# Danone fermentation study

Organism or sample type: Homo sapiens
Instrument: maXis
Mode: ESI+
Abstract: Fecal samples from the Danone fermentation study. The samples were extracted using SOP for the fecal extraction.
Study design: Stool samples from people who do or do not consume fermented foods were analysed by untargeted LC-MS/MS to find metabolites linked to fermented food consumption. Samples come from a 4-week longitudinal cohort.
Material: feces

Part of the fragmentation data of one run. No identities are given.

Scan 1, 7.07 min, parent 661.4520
89.0630 4
133.0853 3
174.0929 3
189.1180 4
271.2237 4
337.0981 7
365.1425 5
402.7011 3
612.4792 4
641.4771 6
659.3909 7
659.4272 8
659.4854 7
661.4467 100

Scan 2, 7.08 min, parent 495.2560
81.0693 7
85.0992 8
98.9836 9
155.0042 12
283.1737 11
327.0656 7
363.2950 7
383.1252 19
439.1970 19
476.3556 7
479.3890 15
492.3612 7
493.3575 12
495.2550 100

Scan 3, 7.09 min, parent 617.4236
133.0875 7
149.0625 4
157.1039 3
163.0345 3
231.1377 5
262.1252 4
377.0967 6
396.2179 4
438.3967 4
467.1743 4
614.4062 4
614.4805 8
615.4186 26
617.4212 100

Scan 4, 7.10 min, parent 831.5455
271.3160 3
308.2681 4
309.1474 3
321.2442 3
337.1080 5
504.7910 3
515.3296 4
561.4159 3
596.3951 4
827.5868 5
828.3409 3
828.6160 5
829.6033 8
831.5474 100

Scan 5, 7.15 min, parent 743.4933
85.1016 3
89.0602 3
303.1340 2
333.2028 3
337.1073 4
405.2480 2
427.8799 2
530.3821 2
614.2998 2
693.5262 2
740.5630 2
741.4454 2
741.5284 4
743.4940 100

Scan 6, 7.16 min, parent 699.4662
113.0247 2
163.0721 3
223.0659 2
269.2496 3
291.1907 2
334.2881 2
337.1115 4
391.2089 4
679.4501 2
695.9109 3
696.4098 3
696.4660 3
697.4916 4
699.4647 100

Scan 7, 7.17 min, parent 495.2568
89.0614 5
133.0832 4
163.1505 5
191.1815 4
283.1746 5
357.2587 4
383.1385 6
385.1523 5
439.2007 8
440.2010 5
475.3877 4
479.3970 5
493.3309 15
495.2586 100

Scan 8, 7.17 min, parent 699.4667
133.1002 5
191.0713 4
295.6857 4
418.2450 5
513.2778 5
533.4026 7
547.3030 4
679.4506 5
684.5478 4
686.4127 5
696.4305 9
697.4472 10
697.5088 8
699.4684 100

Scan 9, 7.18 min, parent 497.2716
89.0583 4
235.1600 2
283.1760 4
385.1462 6
439.1960 7
441.2098 17
442.2165 5
479.3960 4
494.5673 33
495.2554 68
495.3415 17
495.4024 5
495.5708 10
497.2724 100

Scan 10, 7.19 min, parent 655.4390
181.1329 6
204.9104 7
269.2492 9
337.1062 58
338.1067 86
339.1065 17
341.2034 6
345.2468 6
652.3489 5
652.4784 14
652.9068 4
653.3567 6
653.4125 17
655.4368 100

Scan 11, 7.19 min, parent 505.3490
105.0678 6
121.0281 5
133.0862 6
247.2047 6
269.2212 5
277.2122 6
351.2453 6
449.2060 5
502.3867 21
503.2847 6
503.3308 8
503.3636 10
503.3944 11
505.3481 100

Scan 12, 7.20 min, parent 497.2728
101.0597 3
155.0117 2
329.0844 1
365.1913 2
385.1440 4
393.1765 2
441.1357 1
441.2072 18
442.2105 4
494.5658 14
495.2553 19
495.3399 7
495.5717 6
497.2738 100

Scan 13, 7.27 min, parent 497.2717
89.0587 2
142.9489 2
269.1391 3
385.1425 3
441.2095 11
442.2184 2
479.3952 4
481.3700 2
494.5654 14
495.2548 7
495.3117 4
495.3447 5
495.5727 7
497.2725 100

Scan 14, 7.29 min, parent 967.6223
87.0446 18
131.0831 9
149.1338 8
180.0664 9
351.1891 9
425.2785 15
921.6091 15
922.6259 15
953.5710 11
963.5792 10
963.6572 11
964.6686 14
966.0724 8
967.6199 100

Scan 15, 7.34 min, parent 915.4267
179.0686 3
259.0373 6
315.0970 11
527.2352 5
545.2457 5
601.3110 100
602.3157 32
603.3156 6

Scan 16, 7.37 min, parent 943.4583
259.0348 5
315.0960 8
471.1818 3
481.2754 7
483.3784 6
485.3585 10
486.3639 4
499.2461 4
545.2379 4
601.3105 100
602.3151 31
603.3175 7

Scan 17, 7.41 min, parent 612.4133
117.0914 10
149.0981 4
175.1322 7
186.1237 5
269.1366 5
279.2297 4
295.2323 4
609.3602 5
609.3992 5
609.4829 4
609.9495 7
610.3455 4
610.4364 7
612.4130 100

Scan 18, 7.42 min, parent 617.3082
195.0628 4
269.1380 12
315.0949 19
543.2421 4
599.4236 6
613.4376 5
613.9218 7
614.3874 5
614.4228 6
614.9070 5
615.3391 4
615.4160 11
615.4564 14
617.3051 100

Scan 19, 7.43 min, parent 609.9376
81.0321 76
99.0798 91
117.0910 66
157.1038 59
175.1322 90
186.1255 100
244.1688 83
279.2314 63
595.3268 72
607.3535 66
607.4331 68
608.3059 65
608.3502 58
608.3767 79

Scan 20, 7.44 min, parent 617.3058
179.0697 4
259.0359 5
269.1367 7
275.0291 3
315.0945 11
331.0864 4
515.2424 3
543.2315 4
561.2468 5
613.4229 3
614.4157 5
615.4039 4
615.4519 13
617.3052 100

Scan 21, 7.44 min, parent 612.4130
115.0747 4
117.0897 7
180.9876 5
186.1214 4
215.1395 6
244.1628 4
273.1894 7
315.0999 5
595.3490 4
601.4199 4
609.3877 7
610.4000 4
610.4526 5
612.4137 100

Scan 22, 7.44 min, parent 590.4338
99.0791 36
108.0840 24
115.0741 17
117.0916 100
137.1084 31
157.1230 24
175.1334 51
204.1556 23
233.1710 18
291.2219 25
379.2191 20
380.2124 17
587.3732 20
587.4261 32

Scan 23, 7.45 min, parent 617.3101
167.0701 8
179.0669 12
259.0365 9
269.1362 13
275.0347 7
315.0959 18
389.1762 8
401.2989 5
561.2470 5
613.9176 5
614.4425 5
615.4313 10
615.4621 10
617.3067 100

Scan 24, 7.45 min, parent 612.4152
117.0910 11
163.0522 5
175.1318 4
180.9892 4
215.1469 6
259.0357 4
269.1368 4
447.3093 4
595.3380 4
609.3417 7
609.4694 3
610.3336 3
610.4435 4
612.4128 100

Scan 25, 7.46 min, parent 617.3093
167.0719 5
269.1340 9
275.0307 3
315.0978 11
389.1711 4
401.2827 5
561.2579 3
599.4305 5
613.9167 6
614.4329 6
615.4255 8
615.4550 7
615.5054 3
617.3085 100

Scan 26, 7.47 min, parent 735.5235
149.0589 8
283.2641 7
337.1096 11
365.1296 7
556.4577 10
557.4708 7
731.4489 7
731.4835 8
732.4576 20
732.5073 9
733.3239 8
733.4568 15
733.5123 9
735.5184 100

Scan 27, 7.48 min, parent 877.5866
213.1141 3
309.2765 7
310.2846 4
575.2809 3
863.5534 4
873.5452 4
873.6190 3
874.5651 4
874.6348 6
875.2512 3
875.5792 6
875.6372 4
875.9869 3
877.5850 100

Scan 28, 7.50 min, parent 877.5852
229.1393 3
309.2825 6
310.2764 5
402.3429 4
414.3014 4
551.3159 4
863.5965 5
873.5687 7
873.6104 8
874.4825 3
874.5654 8
874.6367 5
875.6010 13
877.5827 100

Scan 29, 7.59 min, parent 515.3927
85.1048 3
125.0911 2
177.1160 2
180.1186 3
231.1099 3
239.2433 3
287.1995 3
313.2092 2
339.2818 3
393.1710 3
512.3674 3
513.3531 15
513.3993 4
515.3907 100

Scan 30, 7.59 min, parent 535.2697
142.0247 3
282.2794 4
389.1718 3
393.1904 4
404.2077 4
420.2278 4
433.2041 6
435.2569 7
447.2175 9
448.2150 4
507.2726 7
532.3783 5
533.3506 17
535.2711 100

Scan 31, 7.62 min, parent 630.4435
81.0297 30
99.0778 26
117.0897 100
175.1335 83
186.1220 28
215.1462 37
233.1755 54
243.1275 23
244.1672 29
291.1896 24
619.3990 58
619.9018 29
627.4190 52
628.4236 27

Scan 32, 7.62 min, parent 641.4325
87.0417 6
115.0766 4
117.0910 8
186.1299 5
197.1356 5
302.2053 6
325.1890 8
337.1071 15
495.3537 4
638.4603 5
638.4954 5
638.9509 7
639.4745 6
641.4406 100

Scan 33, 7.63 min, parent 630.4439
81.0310 21
115.0713 21
117.0920 100
124.9977 19
159.1427 20
175.1343 41
186.1239 61
199.0988 21
215.1401 21
233.1695 25
505.3361 33
619.3881 37
619.8947 44
627.4403 30

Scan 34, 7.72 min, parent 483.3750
97.1009 1
123.1170 1
125.0953 1
171.0975 1
189.1103 2
224.1644 1
227.1250 1
445.3594 1
480.3271 1
480.3760 1
480.5489 1
481.2665 2
481.3640 26
483.3768 100

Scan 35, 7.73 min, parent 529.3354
151.0743 47
195.0637 26
223.0591 29
251.0238 20
251.0546 100
252.0631 35
269.0673 61
283.1519 19
325.1248 95
326.1390 23
339.2860 28
381.1942 46
509.3799 28
526.2862 20

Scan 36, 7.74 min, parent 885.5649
323.0849 6
367.1165 11
411.1346 8
445.3109 7
455.1682 8
471.3234 5
489.3319 10
533.3607 13
551.2895 5
789.5637 6
881.6243 8
882.5999 8
883.5397 7
885.5656 100

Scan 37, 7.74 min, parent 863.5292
85.1030 4
141.1585 3
177.1288 3
201.1657 3
309.2698 3
357.2839 4
397.2964 3
445.3166 4
489.3407 4
551.3196 25
552.3230 7
861.5657 4
861.6152 4
863.5200 100

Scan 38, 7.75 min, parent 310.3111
83.0859 10
85.0639 7
111.0940 6
114.0894 12
121.0994 10
125.1301 6
128.1076 7
135.1173 11
142.1257 6
149.1337 13
181.1535 6
212.1923 8
293.2878 8
310.3076 100

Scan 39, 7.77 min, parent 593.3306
101.0597 12
117.0928 12
310.3109 12
349.3154 6
481.2043 11
537.2642 23
557.4478 6
575.4677 8
577.4688 7
590.4123 11
591.3296 12
591.4252 9
591.4809 8
593.3289 100

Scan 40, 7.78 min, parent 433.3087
151.0785 21
177.0980 4
251.2046 2
284.3184 2
293.2697 3
394.9805 2
413.2976 2
413.3488 5
414.3469 9
415.2615 2
415.3510 4
431.3170 5
431.3595 9
433.3083 100

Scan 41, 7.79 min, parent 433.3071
111.1148 3
120.0515 2
151.0773 12
203.1095 4
208.2064 3
229.0143 3
335.3344 3
369.3633 2
414.3551 7
415.3221 5
417.3148 2
431.3164 10
431.3516 17
433.3068 100

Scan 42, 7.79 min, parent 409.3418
95.0853 100
109.1042 75
121.0982 52
133.1049 54
145.0951 48
147.1158 77
149.0988 68
161.0941 58
177.1622 50
191.1065 49
193.1333 62
287.2350 61
391.3249 69
393.3145 70

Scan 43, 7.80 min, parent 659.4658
117.0899 100
175.1338 37
186.1219 52
213.1746 14
215.1433 84
233.1756 31
245.1630 13
255.1595 13
302.1986 15
389.2486 16
506.3240 14
643.4663 19
657.3646 24
657.4483 29

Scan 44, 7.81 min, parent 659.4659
117.0908 100
175.1300 24
186.1263 76
215.1444 31
233.1742 48
244.1671 23
262.2027 16
273.1868 28
291.2171 23
302.2095 25
505.3376 24
643.4562 24
657.3823 34
657.4890 34

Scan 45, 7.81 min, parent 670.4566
117.0895 5
175.1285 4
215.1417 4
244.1684 7
273.1885 4
389.2486 3
447.3449 3
667.3954 3
667.4529 5
667.5085 23
667.9804 10
668.4837 6
668.5190 6
670.4573 100

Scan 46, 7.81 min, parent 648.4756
99.0788 6
108.0846 14
117.0909 43
137.1053 6
175.1334 25
204.1582 10
233.1749 25
234.1802 7
291.2142 15
337.1050 100
338.1075 11
645.4080 12
645.4547 15
646.4519 6

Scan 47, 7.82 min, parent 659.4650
81.0305 11
99.0812 18
117.0906 100
175.1330 48
186.1257 53
215.1470 45
233.1745 26
244.1642 31
273.1927 23
291.2189 14
302.2093 10
447.2926 16
621.4287 15
643.4510 12

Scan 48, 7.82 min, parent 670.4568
117.0897 11
157.1124 4
175.1334 5
186.1242 5
215.1448 9
233.1770 6
273.1871 10
302.2111 5
365.1404 6
667.4434 4
667.5145 15
667.9791 6
668.4678 9
670.4573 100

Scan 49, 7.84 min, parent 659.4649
81.0314 25
117.0905 100
175.1325 87
186.1234 46
215.1476 58
233.1745 31
244.1690 23
273.1885 33
291.2192 18
447.2934 27
563.3763 17
643.4564 16
657.4592 31
659.4740 25

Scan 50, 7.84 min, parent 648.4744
99.0822 12
117.0917 51
137.1116 22
166.1290 9
175.1331 44
204.1558 26
233.1749 42
234.1829 9
262.1944 10
291.2122 12
337.1061 100
338.1075 14
645.3989 9
645.4596 12

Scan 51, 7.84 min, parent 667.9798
117.0907 18
175.1308 27
186.1258 23
233.1732 14
244.1648 16
273.1868 14
302.2082 18
325.1968 18
365.1346 13
447.2901 14
659.9603 15
665.4375 100
666.4391 50
667.9767 32

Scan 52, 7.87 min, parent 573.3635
139.0400 9
149.0619 13
165.0181 23
183.0264 19
211.0249 12
239.0163 14
256.9941 11
257.0282 100
258.0329 20
313.0899 34
369.1565 13
387.1643 10
443.2265 15
499.2872 17

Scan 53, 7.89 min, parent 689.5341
161.1344 15
181.1650 13
211.1504 15
279.2318 38
280.2430 20
297.2414 18
315.2564 21
355.2654 19
357.2422 18
357.2826 66
358.2828 22
687.3243 26
687.4207 100
687.4906 65

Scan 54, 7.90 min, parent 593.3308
145.0942 6
176.0529 6
257.0244 8
275.2184 6
310.3183 7
470.3416 9
499.2988 7
537.2789 14
573.4481 8
577.4839 6
590.9034 6
591.3336 9
591.4074 21
593.3318 100

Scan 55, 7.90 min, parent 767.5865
167.0638 13
175.1482 13
201.1622 15
275.2010 11
301.1801 13
309.2617 11
355.2661 12
357.2786 100
358.2834 34
373.2585 12
732.5665 11
750.6006 14
765.3952 19
765.5734 14

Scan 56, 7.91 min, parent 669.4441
117.0922 21
175.1443 11
243.1575 16
283.2627 12
311.0247 14
313.2311 12
325.1953 17
357.2743 19
365.1339 33
407.2056 57
666.4412 81
667.4536 33
667.4991 38
669.4464 100

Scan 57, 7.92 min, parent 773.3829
269.1368 27
357.2643 39
401.2880 32
459.2036 24
465.2642 29
679.2778 27
752.5344 24
769.5039 61
770.5120 49
770.5945 71
771.4691 61
771.5135 33
771.5706 29
773.3840 100

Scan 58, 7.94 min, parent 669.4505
117.0884 6
271.0568 6
326.2058 6
353.1515 6
355.2767 6
358.2751 7
360.2435 7
365.1351 11
666.3712 6
666.4427 25
666.9947 9
667.4414 15
667.5173 21
669.4501 100

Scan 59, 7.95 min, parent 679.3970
108.0726 7
117.0905 9
121.0985 9
175.1311 16
213.8583 6
262.1973 8
337.1060 46
365.1354 54
366.1363 15
623.3425 8
676.4411 8
676.5193 8
677.4120 23
679.4002 100

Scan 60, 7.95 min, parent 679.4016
117.0921 21
175.1311 7
176.1389 8
233.1833 6
247.1684 6
255.2165 7
337.1036 34
338.1113 7
365.1384 100
366.1368 17
676.4796 6
677.3736 9
677.4316 17
679.3996 94

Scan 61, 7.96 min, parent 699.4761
81.0341 6
117.0895 8
175.1320 8
186.1258 8
206.1346 5
303.2081 5
331.2226 7
499.1877 5
503.3142 9
663.4963 6
696.4182 5
697.0045 13
697.4873 17
699.4760 100

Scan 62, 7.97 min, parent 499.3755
85.1039 3
218.2562 3
263.0823 3
440.3138 3
459.3210 22
460.3266 6
462.3892 3
483.3420 3
496.5191 3
496.5676 4
497.3623 10
497.4763 3
497.5714 4
499.3777 100

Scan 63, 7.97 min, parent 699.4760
131.0859 5
149.0934 4
157.1233 5
175.1361 6
186.1265 7
273.1954 7
287.1519 6
306.2904 7
360.2734 4
459.3280 5
523.4526 5
697.0128 7
697.5062 17
699.4776 100

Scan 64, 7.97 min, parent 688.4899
117.0922 100
175.1328 46
176.1388 26
186.1217 27
233.1756 53
244.1609 41
299.2577 31
357.2776 43
358.2687 27
367.2706 27
685.4090 51
685.4893 42
685.5205 37
686.4952 44

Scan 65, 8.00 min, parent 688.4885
99.0814 21
101.0961 20
117.0930 100
157.1261 17
175.1327 57
186.1208 55
215.1450 32
233.1732 43
244.1609 24
302.7079 21
355.2571 17
395.1987 18
685.4791 23
688.4982 36

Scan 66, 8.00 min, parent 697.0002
101.0967 19
117.0901 100
133.1044 17
175.1321 59
215.1480 34
244.1700 23
274.1985 15
302.2130 19
331.2126 15
661.5616 21
677.5309 15
688.4802 24
694.5330 23
697.0001 58

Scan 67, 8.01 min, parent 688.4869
99.0796 20
101.0957 22
117.0893 100
157.1050 15
175.1332 74
186.1238 60
215.1460 49
233.1747 45
244.1746 42
273.1870 41
355.2643 18
389.2477 18
447.2990 27
487.3252 19

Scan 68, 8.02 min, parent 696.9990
81.0317 31
99.0792 47
117.0876 55
175.1383 27
186.1255 36
215.1457 26
233.1539 22
244.1660 52
389.2498 22
447.2871 23
621.4227 25
679.4613 18
688.4884 25
696.9960 100

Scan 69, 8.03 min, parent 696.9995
117.0895 98
157.1040 29
175.1395 29
215.1428 27
233.1759 34
244.1676 58
311.2926 42
505.3368 32
563.3807 38
688.9790 30
689.4778 31
694.4515 27
695.4087 28
696.9993 100

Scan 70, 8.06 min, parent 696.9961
117.0917 56
157.1241 29
175.1362 73
186.1231 61
215.1434 28
244.1650 50
273.1886 42
291.2183 33
311.2979 68
447.2945 46
505.3353 35
621.4272 26
688.9858 41
697.0049 100

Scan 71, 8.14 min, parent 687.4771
81.0301 44
115.0742 100
117.0901 69
175.1342 50
185.1167 68
214.1402 57
233.1752 42
244.1651 33
357.2860 37
387.2229 41
397.2185 32
677.4505 39
684.9592 44
685.4725 79

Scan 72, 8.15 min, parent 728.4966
175.1388 10
215.1454 10
247.1707 6
255.1578 7
261.1866 8
273.1811 6
357.2823 6
414.2935 9
724.5942 9
724.9639 6
725.4326 9
726.0228 17
726.5133 18
728.4969 100

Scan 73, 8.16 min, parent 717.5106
81.0295 35
101.0965 22
117.0898 100
175.1343 56
186.1225 45
215.1480 31
233.1733 37
244.1628 24
273.1877 22
331.2285 26
389.2521 25
414.2968 21
415.3061 45
714.5349 25

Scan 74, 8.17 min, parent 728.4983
115.0732 4
117.0887 12
175.1354 7
186.1256 6
244.1650 9
309.2579 4
357.2799 24
358.2836 8
414.3026 16
717.5009 6
725.4868 7
726.0271 16
726.5220 17
728.4999 100

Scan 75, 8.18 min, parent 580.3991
121.0999 1
161.1263 1
204.0594 1
250.0685 2
258.1092 1
278.1003 2
290.1015 1
292.1179 2
293.1184 2
504.3842 3
559.4619 1
577.3937 3
578.4113 2
580.4002 100

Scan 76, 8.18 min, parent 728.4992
117.0859 4
244.1656 5
302.2095 7
357.2569 5
357.2866 4
389.2534 4
414.2961 6
545.3684 4
717.5062 6
724.4766 4
724.9507 5
726.0225 13
726.5281 18
728.4985 100

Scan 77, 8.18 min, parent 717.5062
81.0309 35
99.0818 20
117.0897 100
175.1336 77
186.1235 37
215.1457 31
233.1745 60
244.1726 24
273.1858 27
349.2608 27
389.2527 17
414.2996 26
415.3097 20
621.4153 19

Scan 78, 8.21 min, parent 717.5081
81.0310 18
99.0783 17
117.0913 100
157.1037 16
157.1244 28
175.1324 65
186.1245 69
215.1448 40
233.1788 35
244.1639 20
273.1861 20
313.1969 17
414.3027 16
447.3016 23

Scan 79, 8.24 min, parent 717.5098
117.0909 100
157.1031 19
175.1328 39
186.1232 51
215.1422 23
233.1749 60
244.1638 25
273.1789 18
291.2163 18
302.2035 21
302.7087 21
389.2537 29
447.2884 18
505.3297 19

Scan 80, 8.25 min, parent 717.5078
99.0805 24
101.0974 27
117.0916 100
157.1027 24
175.1333 57
186.1246 46
215.1445 42
233.1752 24
244.1647 42
273.1861 27
302.2034 22
505.3377 21
563.3774 16
621.4240 18

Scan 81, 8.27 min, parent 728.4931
117.0894 4
175.1360 4
215.1402 3
244.1676 6
273.1880 6
414.2954 10
447.2925 3
563.3758 4
724.9768 5
725.4882 5
725.5325 4
726.0255 8
726.5231 12
728.4984 100

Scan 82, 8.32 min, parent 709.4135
175.1324 2
337.1011 3
365.1371 9
366.1466 2
551.2816 2
579.2690 2
651.3374 5
652.3401 2
653.3516 7
654.3550 2
706.4677 3
707.3004 2
707.3971 37
709.4131 100

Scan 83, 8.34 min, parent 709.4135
87.0424 2
115.0749 4
175.1338 4
287.0293 2
333.0415 2
365.1366 12
366.1425 6
551.2802 4
653.3444 4
706.4642 3
707.3264 3
707.4000 37
707.4780 6
709.4152 100

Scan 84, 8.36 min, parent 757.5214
117.0917 7
175.1310 6
244.1654 6
273.1833 4
302.2197 3
365.1412 6
389.2577 4
505.3330 3
738.5018 3
745.5173 2
754.5662 5
755.0394 18
755.5449 23
757.5192 100

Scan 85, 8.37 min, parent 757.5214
117.0911 4
175.1339 6
186.1251 3
233.1754 2
244.1623 3
313.1982 2
360.2495 3
365.1328 2
505.3311 2
737.5031 2
754.5591 2
755.0453 11
755.5508 14
757.5221 100

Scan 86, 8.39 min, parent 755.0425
99.0822 17
117.0898 37
175.1329 17
233.1777 12
273.1857 26
360.2505 11
389.2505 11
447.2930 13
505.3284 18
621.4149 12
679.4645 12
747.0337 12
752.5533 17
755.0427 100

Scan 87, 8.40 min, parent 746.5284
99.0809 46
115.0738 46
117.0902 100
157.1206 43
175.1334 86
186.1221 85
215.1438 56
233.1748 59
244.1679 83
273.1873 85
302.2053 44
447.2954 42
505.3375 34
563.3806 53

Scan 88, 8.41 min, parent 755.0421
117.0922 40
175.1340 14
233.1812 16
244.1643 21
273.1828 23
313.1992 17
389.2590 23
447.2945 19
563.3809 22
621.4170 15
679.4695 17
746.5288 18
753.4808 15
755.0494 100

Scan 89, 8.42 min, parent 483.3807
117.0842 2
195.0909 2
199.1711 2
211.1303 2
215.1783 2
282.8327 2
334.3124 4
480.5118 4
480.5417 5
481.2498 6
481.3193 2
481.3634 4
481.5500 5
483.3780 100

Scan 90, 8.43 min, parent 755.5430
99.0825 22
117.0903 54
175.1327 20
186.1258 22
215.1458 37
233.1775 32
273.1895 36
389.2519 26
447.2955 31
505.3379 41
563.3753 23
621.4160 20
753.5491 22
755.5533 100

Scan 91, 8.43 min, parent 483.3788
113.0580 3
165.0961 3
275.1951 3
449.9746 3
462.4219 3
469.3203 3
480.3653 3
480.4029 3
480.5571 9
481.2605 13
481.3859 7
481.4399 3
481.5592 6
483.3810 100
